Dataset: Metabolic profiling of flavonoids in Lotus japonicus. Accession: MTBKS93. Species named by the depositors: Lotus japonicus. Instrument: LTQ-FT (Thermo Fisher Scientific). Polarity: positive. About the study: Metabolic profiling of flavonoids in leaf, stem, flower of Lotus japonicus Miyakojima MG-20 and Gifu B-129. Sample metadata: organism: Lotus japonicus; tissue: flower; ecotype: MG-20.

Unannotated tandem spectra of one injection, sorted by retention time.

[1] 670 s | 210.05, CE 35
|mass|INTENSITY|
|---:|---:|
|175.02|71|
|192.86|999|
|193.94|44|

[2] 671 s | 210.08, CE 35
|mass|INTENSITY|
|---:|---:|
|174.98|77|
|192.89|999|
|194.02|30|

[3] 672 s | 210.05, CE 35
|mass|INTENSITY|
|---:|---:|
|174.98|76|
|192.91|999|
|193.92|50|

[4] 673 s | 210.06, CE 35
|mass|INTENSITY|
|---:|---:|
|175.00|70|
|192.92|999|
|193.94|51|

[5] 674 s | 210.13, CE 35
|mass|INTENSITY|
|---:|---:|
|174.95|73|
|192.92|999|
|193.89|56|

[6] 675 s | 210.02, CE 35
|mass|INTENSITY|
|---:|---:|
|175.05|78|
|192.94|999|
|194.02|53|

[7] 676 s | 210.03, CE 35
|mass|INTENSITY|
|---:|---:|
|174.99|71|
|192.87|999|
|193.94|64|

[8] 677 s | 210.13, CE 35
|mass|INTENSITY|
|---:|---:|
|174.96|79|
|192.89|999|
|194.02|47|

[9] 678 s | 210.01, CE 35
|mass|INTENSITY|
|---:|---:|
|174.92|84|
|192.89|999|
|194.02|43|

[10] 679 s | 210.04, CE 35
|mass|INTENSITY|
|---:|---:|
|174.98|75|
|192.88|999|
|194.04|52|

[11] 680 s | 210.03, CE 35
|mass|INTENSITY|
|---:|---:|
|174.99|73|
|192.92|999|
|193.99|61|

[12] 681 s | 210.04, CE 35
|mass|INTENSITY|
|---:|---:|
|174.97|73|
|192.93|999|
|194.04|45|

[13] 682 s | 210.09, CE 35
|mass|INTENSITY|
|---:|---:|
|175.03|66|
|192.94|999|
|193.97|51|

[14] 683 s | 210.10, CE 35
|mass|INTENSITY|
|---:|---:|
|174.95|76|
|192.96|999|
|193.97|59|

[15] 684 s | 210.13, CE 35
|mass|INTENSITY|
|---:|---:|
|174.94|76|
|192.92|999|
|194.00|54|

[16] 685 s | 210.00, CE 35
|mass|INTENSITY|
|---:|---:|
|174.99|69|
|192.87|999|
|193.92|46|

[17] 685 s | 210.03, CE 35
|mass|INTENSITY|
|---:|---:|
|175.04|77|
|192.90|999|
|193.95|42|

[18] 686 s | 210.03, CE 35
|mass|INTENSITY|
|---:|---:|
|174.95|73|
|192.97|999|
|193.98|44|

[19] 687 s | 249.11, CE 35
|mass|INTENSITY|
|---:|---:|
|101.03|44|
|115.05|314|
|116.10|20|
|116.95|103|
|173.00|999|
|174.05|72|
|175.05|65|
|231.01|54|

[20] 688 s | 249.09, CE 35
|mass|INTENSITY|
|---:|---:|
|101.17|47|
|115.01|367|
|116.16|20|
|117.03|144|
|173.00|999|
|174.10|56|
|175.11|82|
|231.09|36|

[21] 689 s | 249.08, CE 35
|mass|INTENSITY|
|---:|---:|
|101.06|67|
|114.98|314|
|117.09|140|
|173.01|999|
|174.00|49|
|175.08|56|
|230.25|23|
|231.09|72|

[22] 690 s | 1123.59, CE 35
|mass|INTENSITY|
|---:|---:|
|863.40|22|
|994.56|67|
|995.59|39|
|1037.65|36|
|1038.70|29|
|1065.66|999|
|1066.67|576|
|1067.66|172|
|1095.71|31|
|1096.66|23|
|1105.67|231|
|1106.70|154|
|1107.72|43|

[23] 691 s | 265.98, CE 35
|mass|INTENSITY|
|---:|---:|
|249.12|999|

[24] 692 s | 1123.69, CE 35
|mass|INTENSITY|
|---:|---:|
|863.46|26|
|898.52|20|
|948.67|21|
|994.54|83|
|995.60|56|
|1037.61|34|
|1038.57|24|
|1065.58|999|
|1066.63|729|
|1067.63|205|
|1095.63|37|
|1096.62|26|
|1105.65|230|
|1106.66|166|
|1107.63|61|

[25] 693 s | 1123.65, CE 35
|mass|INTENSITY|
|---:|---:|
|898.48|22|
|994.58|85|
|995.60|56|
|1037.66|33|
|1038.56|29|
|1065.65|999|
|1066.61|574|
|1067.62|200|
|1095.57|31|
|1096.60|21|
|1105.66|228|
|1106.66|145|
|1107.71|50|

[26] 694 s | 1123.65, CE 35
|mass|INTENSITY|
|---:|---:|
|863.41|22|
|864.51|20|
|994.58|79|
|995.60|54|
|1037.59|25|
|1038.62|21|
|1065.58|999|
|1066.59|605|
|1067.70|199|
|1095.74|23|
|1096.65|24|
|1105.67|266|
|1106.65|135|
|1107.77|54|

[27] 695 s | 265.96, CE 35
|mass|INTENSITY|
|---:|---:|
|249.08|999|

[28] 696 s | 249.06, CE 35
|mass|INTENSITY|
|---:|---:|
|100.94|56|
|114.98|340|
|117.11|111|
|172.98|999|
|174.05|30|
|175.07|71|
|231.04|55|

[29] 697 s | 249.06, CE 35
|mass|INTENSITY|
|---:|---:|
|101.03|58|
|114.99|295|
|117.01|156|
|172.98|999|
|174.12|28|
|175.04|72|
|231.08|65|

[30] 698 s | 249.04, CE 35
|mass|INTENSITY|
|---:|---:|
|101.02|58|
|115.01|327|
|117.09|100|
|172.98|999|
|173.99|26|
|174.96|70|
|231.10|41|
